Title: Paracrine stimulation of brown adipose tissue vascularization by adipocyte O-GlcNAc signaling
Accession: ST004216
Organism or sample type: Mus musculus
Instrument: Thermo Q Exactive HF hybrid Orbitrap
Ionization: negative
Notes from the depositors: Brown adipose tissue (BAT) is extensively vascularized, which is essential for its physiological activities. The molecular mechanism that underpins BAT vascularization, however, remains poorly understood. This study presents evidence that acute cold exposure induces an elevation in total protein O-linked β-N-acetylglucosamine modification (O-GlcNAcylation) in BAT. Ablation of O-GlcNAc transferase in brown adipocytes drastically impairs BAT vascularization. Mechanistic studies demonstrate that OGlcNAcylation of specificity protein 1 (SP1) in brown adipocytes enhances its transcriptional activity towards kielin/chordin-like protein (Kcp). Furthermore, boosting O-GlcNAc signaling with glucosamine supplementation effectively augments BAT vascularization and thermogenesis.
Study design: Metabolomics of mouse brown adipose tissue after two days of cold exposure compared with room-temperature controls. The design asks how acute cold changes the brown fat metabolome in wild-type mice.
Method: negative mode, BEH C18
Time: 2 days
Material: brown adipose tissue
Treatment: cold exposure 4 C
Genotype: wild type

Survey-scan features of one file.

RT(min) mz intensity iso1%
8.60 333.2046 4.4e4 -
8.60 308.2229 2.7e4 -
8.60 363.2152 2.1e4 -
8.60 354.2285 1.8e4 -
8.60 344.1996 1.5e4 -
8.60 240.9285 1.3e4 -
8.61 374.2547 1.3e4 -
8.62 299.1393 7.9e4 -
8.62 501.2998 5.9e4 32
8.62 313.1825 2.6e4 -
8.62 467.1247 1.8e4 -
8.62 277.1573 1.4e4 -
8.63 377.1556 1.3e5 14
8.63 221.1546 7.5e4 19
8.63 445.1430 5.1e4 20
8.63 483.3685 3.4e4 -
8.63 505.3504 3.0e4 -
8.63 301.1364 2.6e4 -
8.63 367.1269 2.2e4 -
8.63 360.2562 1.9e4 -
8.63 513.1297 1.9e4 -
8.63 181.1598 1.7e4 -
8.63 399.1374 1.7e4 -
8.63 353.1944 1.6e4 -
8.63 435.1141 1.6e4 -
8.63 394.1458 1.3e4 -
8.63 338.2335 1.3e4 -
8.64 177.1649 1.7e5 15
8.64 289.1418 2.4e4 -
8.64 306.1322 1.3e4 -
8.65 356.2442 5.0e4 18
8.65 346.2153 2.7e4 -
8.65 240.9286 1.4e4 -
8.66 247.1701 9.3e4 17
8.66 197.1547 7.3e4 13
8.66 265.1418 1.5e4 -
8.67 220.9654 9.0e4 -
8.67 358.2598 8.5e4 22
8.67 348.2310 3.9e4 25
8.67 278.9239 3.7e4 -
8.67 94.9251 2.8e4 -
8.67 492.2727 2.1e4 -
8.67 300.2001 1.4e4 -
8.68 360.2755 2.3e5 20
8.68 350.2466 1.1e5 19
8.68 377.2656 4.2e4 -
8.68 387.2863 2.3e4 -
8.68 346.9115 2.1e4 -
8.68 210.9367 2.1e4 -
8.68 330.2204 2.0e4 -
8.68 257.2119 1.8e4 -
8.68 362.1917 1.6e4 -
8.68 254.9885 1.5e4 -
8.69 271.2276 3.3e5 18
8.69 324.2179 1.1e5 20
8.69 370.2234 5.1e4 -
8.69 356.9403 4.9e4 -
8.69 360.1946 4.6e4 -
8.69 424.9277 2.9e4 -
8.69 339.2151 2.3e4 -
8.69 318.9165 2.1e4 -
8.69 387.2134 1.6e4 -
8.70 313.2383 4.6e4 -
8.70 238.9315 3.8e4 -
8.70 332.1899 2.6e4 -
8.70 305.9430 1.6e4 -
8.70 363.2539 1.6e4 -
8.71 306.9189 2.9e4 -
8.72 315.2540 2.7e5 18
8.72 337.2383 5.7e4 20
8.72 312.2542 3.7e4 -
8.72 569.2880 2.3e4 -
8.72 383.2413 2.0e4 -
8.72 344.1997 1.9e4 -
8.72 333.9380 1.5e4 -
8.74 256.2280 2.3e5 16
8.74 354.2285 1.5e4 -
8.75 385.1995 1.4e5 19
8.75 402.1896 6.3e4 -
8.75 341.2056 2.5e4 -
8.75 354.1744 2.5e4 -
8.75 353.1888 2.3e4 -
8.75 392.2030 2.2e4 -
8.75 521.1735 2.0e4 -
8.75 79.3044 2.0e4 -
8.75 351.2541 1.6e4 -
8.75 460.1902 1.6e4 -
8.76 453.1868 4.3e4 -
8.76 540.2722 2.3e4 34
8.77 309.1528 7.7e4 18
8.77 356.1900 3.6e4 -
8.77 361.1995 1.8e4 -
8.78 332.1900 2.5e4 -
8.79 501.1337 1.7e5 35
8.79 459.2021 3.6e4 27
8.79 449.1733 2.1e4 33
8.79 405.0681 2.1e4 -
8.79 299.1595 1.9e4 -
8.79 564.1303 1.5e4 -
8.79 300.2001 1.6e5 17
8.79 368.1875 5.8e4 -
8.79 179.1806 3.6e4 -
8.79 436.1750 2.3e4 -
8.79 385.1778 2.2e4 -
8.79 352.2431 1.7e4 -
8.81 452.2586 1.9e4 -
8.81 223.2066 1.9e4 -
8.83 352.1740 2.9e5 15
8.83 403.1712 8.7e4 -
8.83 325.1550 6.1e4 -
8.83 471.1584 3.9e4 -
8.83 556.3256 2.3e4 -
8.83 303.1730 2.2e4 -
8.84 333.1352 1.4e5 -
8.84 401.1226 3.0e4 -
8.84 323.1064 2.9e4 -
8.84 326.1795 1.9e4 -
8.84 266.1475 1.8e4 -
8.85 350.1254 1.4e5 14
8.85 362.1583 1.3e5 17
8.85 345.1682 5.6e4 -
8.85 380.2054 4.9e4 -
8.85 339.2150 3.5e4 -
8.85 353.1863 2.8e4 -
8.85 421.1736 1.5e4 -
8.85 292.2281 1.4e4 -
8.86 363.2151 2.2e5 20
8.86 379.2101 7.8e4 20
8.86 431.2024 7.3e4 21
8.86 331.2043 6.7e4 -
8.86 73.8083 5.1e4 -
8.86 347.1992 4.5e4 -
8.86 296.8063 4.2e4 83
8.86 339.2346 4.1e4 -
8.86 447.1973 2.8e4 -
8.86 396.2002 2.7e4 -
8.86 615.3711 2.6e4 -
8.86 499.1894 2.5e4 -
8.86 195.9533 2.0e4 -
8.86 333.2014 1.9e4 -
8.86 294.8845 1.9e4 58
8.86 73.3044 1.6e4 -
8.86 73.8089 1.5e4 -
8.86 369.1811 1.4e4 -
8.87 355.1115 1.6e5 15
8.87 74.2895 1.1e5 -
8.87 617.2964 1.0e5 32
8.87 183.0103 5.5e4 -
8.87 74.2902 3.4e4 -
8.87 595.3134 2.9e4 -
8.87 685.2849 2.5e4 -
8.87 473.1199 2.5e4 -
8.87 183.0125 2.2e4 -
8.87 381.1142 2.0e4 -
8.87 74.5404 1.9e4 -
8.87 683.3587 1.6e4 -
8.87 409.1662 1.4e4 -
8.87 449.1014 1.4e4 -
8.87 753.2727 1.3e4 -
8.88 433.1275 2.3e5 16
8.88 527.3150 1.2e5 28
8.88 501.1145 8.4e4 25
8.88 255.1964 4.0e4 -
8.88 423.0988 3.6e4 16
8.88 450.1177 2.4e4 -
8.88 287.2227 2.3e4 -
8.88 491.0855 2.2e4 -
8.88 417.1540 1.5e4 -
8.88 349.1666 1.3e4 -
8.90 340.2492 2.3e5 19
8.90 362.2466 2.3e5 17
8.90 372.2754 1.2e5 21
8.90 313.2383 4.0e4 -
8.90 569.1028 2.7e4 -
8.90 541.1064 1.9e4 -
8.90 314.9681 1.4e4 -
8.90 427.1107 1.3e4 -
8.90 518.1047 1.3e4 -
8.90 312.9710 1.3e4 -
8.90 389.2655 2.5e4 -
8.90 497.1666 1.6e4 -
8.92 540.2721 2.3e4 -
8.92 284.2228 1.5e4 -
8.93 319.1913 1.9e4 -
8.94 391.2851 2.5e5 22
8.94 328.1740 1.7e5 15
8.94 301.1549 4.3e4 -
8.94 459.2724 3.5e4 -
8.94 337.2382 2.9e4 -
8.94 257.1311 2.1e4 -
8.94 527.2596 1.8e4 -
8.95 311.1837 3.0e5 14
8.95 269.2120 2.1e5 14
8.95 386.2718 1.3e5 21
8.95 379.1712 7.4e4 -
8.95 376.2430 6.6e4 -
8.95 437.2905 3.6e4 -
8.95 403.2619 3.3e4 -
8.95 447.1584 3.3e4 -
8.95 385.2753 3.0e4 -
8.95 378.2403 2.0e4 -
8.95 340.2663 1.8e4 -
8.95 375.2465 1.5e4 -
8.95 337.1996 1.4e4 -
8.96 485.3267 6.2e4 -
8.96 330.2204 4.1e4 -
8.96 358.2055 2.9e4 -
8.96 144.9235 1.9e4 -
8.97 220.9654 7.4e4 -
8.97 326.2157 2.0e4 -
8.97 308.2230 1.8e4 -
8.97 318.9165 1.3e4 -
8.98 311.2226 1.9e5 18
8.98 379.2101 4.1e4 -
8.98 278.9239 2.9e4 -
8.99 174.0020 6.0e4 -
8.99 384.9352 2.9e4 -
8.99 424.9276 2.4e4 -
8.99 346.9116 1.9e4 -
8.99 452.9224 1.6e4 -
8.99 235.1702 1.4e4 -
9.00 250.1447 3.4e5 14
9.00 247.1701 2.4e5 14
9.00 288.9528 8.7e4 -
9.00 285.2181 7.9e4 17
9.00 356.9403 5.0e4 -
9.00 411.2151 4.1e4 -
9.00 567.2579 2.8e4 -
9.00 511.2481 1.3e4 -
9.01 180.9731 1.0e5 -
9.01 316.9477 8.6e4 -
9.01 327.2539 1.5e4 -
9.01 265.9503 1.4e4 -
9.01 300.9739 1.3e4 -
9.02 291.1575 1.0e5 -
9.02 467.2347 6.2e4 -
9.02 431.2583 5.0e4 -
9.02 494.2534 4.0e4 -
9.02 308.1477 3.6e4 -
9.02 359.1450 2.9e4 -
9.02 477.2634 2.8e4 -
9.02 277.1226 2.2e4 -
9.02 412.3067 1.4e4 -
9.03 404.2052 1.2e5 20
9.03 291.1964 1.1e5 17
9.03 455.2022 1.0e5 21
9.03 355.2044 6.6e4 -
9.03 377.1863 5.9e4 -
9.03 79.8083 5.5e4 -
9.03 357.2015 2.0e4 -
9.03 445.1735 1.8e4 -
9.04 330.2204 9.4e4 20
9.04 523.1891 3.9e4 -
9.04 301.2171 3.4e4 -
9.04 363.2346 2.6e4 -
9.04 398.2659 1.4e4 -
9.06 323.1683 8.7e4 -
9.06 130.9442 6.4e4 -
9.06 365.2308 5.9e4 18
9.06 378.1896 2.5e4 -
9.06 433.2179 2.4e4 -
9.06 361.1995 2.3e4 -
9.06 341.2507 2.0e4 -
9.07 358.2597 3.9e4 24
9.07 348.2309 1.8e4 -
9.08 553.3299 1.3e4 -
9.09 248.9603 1.5e5 -
9.09 342.2649 7.5e4 18
9.09 328.9454 3.3e4 -
9.09 377.1613 2.4e4 -
9.09 394.1516 1.8e4 -
9.09 116.9209 1.6e4 -
9.09 455.2414 1.5e4 -
9.09 324.2000 1.3e4 -
9.10 165.0409 1.0e5 -
9.10 593.2731 6.7e4 30
9.10 332.2361 6.4e4 21
9.10 685.2632 3.6e4 -
9.10 302.2159 2.3e4 -
9.11 334.2056 1.3e5 -
9.11 363.2151 2.4e4 -
9.11 211.1703 2.3e4 -
9.12 313.2381 1.5e5 16
9.12 77.7935 8.0e4 -
9.12 343.2275 7.9e4 22
9.12 381.2258 1.7e4 -
9.12 661.2768 1.5e4 -
9.13 505.1014 3.8e4 -
9.13 234.1498 2.4e4 -
9.14 369.1271 2.6e5 18
9.14 199.1704 2.5e5 13
9.14 515.1300 1.5e5 22
9.14 317.2117 9.6e4 18
9.14 78.0443 5.5e4 -
9.14 505.2564 4.6e4 -
9.14 311.5422 4.3e4 -
9.14 183.0126 3.9e4 23
9.14 395.1298 3.6e4 -
9.14 309.6571 3.0e4 -
9.14 305.2125 2.9e4 -
9.14 363.1821 2.8e4 -
9.14 312.6909 2.7e4 -
9.14 603.3700 2.6e4 -
9.14 464.1333 2.6e4 -
9.14 281.2121 2.5e4 -
9.14 305.1890 2.3e4 -
9.14 463.1170 2.3e4 -
9.14 431.1696 2.2e4 -
9.14 431.1178 2.2e4 -
9.14 130.9923 2.0e4 -
9.14 160.8421 1.9e4 -
9.14 324.1715 1.7e4 -
9.14 94.7906 1.6e4 -
9.14 78.0450 1.5e4 -
9.14 584.1218 1.4e4 -
9.14 341.1791 1.4e4 -
9.14 234.0394 1.3e4 -
9.15 77.7935 2.9e5 -
9.15 293.2121 2.8e5 17
9.15 100.9336 2.2e5 -
9.15 183.0102 1.5e5 6
9.15 623.3458 1.4e5 38
9.15 77.7942 8.1e4 -
9.15 713.3159 7.0e4 45
9.15 310.7973 6.1e4 -
9.15 437.1144 5.5e4 23
9.15 257.2121 5.2e4 -
9.15 781.3041 3.6e4 40
9.15 134.8948 2.2e4 -
9.15 555.1236 2.1e4 -
9.15 703.2879 2.0e4 -
9.15 441.1259 1.9e4 -
9.15 380.1723 1.8e4 -
9.15 162.8392 1.8e4 -
9.15 531.1038 1.4e4 -
9.15 573.0898 1.4e4 -
9.15 651.1067 1.4e4 -
9.15 249.9967 1.3e4 -
9.16 285.2433 6.7e4 -
9.16 345.2433 4.9e4 35
9.16 423.1820 2.1e4 -
9.16 397.2958 1.6e4 -
9.16 332.2174 1.5e4 -
9.16 849.2925 1.4e4 -
9.16 425.1489 1.3e4 -
9.17 381.1130 1.5e5 26
9.17 583.1183 4.8e4 -
9.17 384.2211 4.1e4 -
9.17 330.2206 3.7e4 -
9.17 569.2730 3.4e4 -
9.17 487.1355 3.1e4 -
9.17 532.1201 1.5e4 -
9.18 389.2306 3.2e4 -
9.18 284.2231 3.1e4 -
9.18 361.1327 2.9e4 -
9.18 237.1858 2.6e4 -
9.18 415.1198 1.8e4 -
9.18 363.2386 1.4e4 -
9.18 407.1380 1.3e4 -
9.19 337.1995 3.3e5 16
9.19 354.1897 2.1e5 14
9.19 405.1868 7.2e4 -
9.19 327.1707 4.8e4 -
9.19 473.1740 3.0e4 -
9.19 341.2138 2.3e4 -
9.19 391.2521 1.5e4 -
9.20 353.2002 2.3e5 15
9.20 593.2732 1.1e5 30
9.20 685.2626 4.0e4 -
9.20 365.2696 3.4e4 -
9.20 327.1636 1.3e4 -
9.21 455.2412 2.9e4 -
9.21 542.2515 2.7e4 -
9.21 277.1224 1.8e4 -
9.21 560.2995 1.6e4 -
9.22 481.2567 1.3e5 22
9.22 496.3039 2.9e4 -
9.22 493.2503 1.6e4 -
9.22 518.2516 1.4e4 -
9.23 174.0020 4.4e4 -
9.23 337.2382 1.7e4 -
9.24 402.2319 1.5e5 -
9.24 316.9478 7.9e4 -
9.24 505.2566 6.7e4 29
9.24 205.1961 4.1e4 -
9.24 238.9315 3.3e4 -
9.24 328.9454 3.2e4 -
9.24 260.9578 2.8e4 -
9.24 92.9280 2.5e4 -
9.24 472.2466 2.3e4 -
9.24 197.9632 2.1e4 -
9.24 396.9328 1.5e4 -
9.24 294.9533 1.5e4 -
9.24 452.9223 1.4e4 -
9.24 115.9965 1.4e4 -
9.24 232.9865 1.3e4 -
9.26 360.2213 1.9e5 16
9.26 248.9603 1.5e5 -
9.26 129.9758 1.4e5 -
9.26 257.2120 1.2e5 -
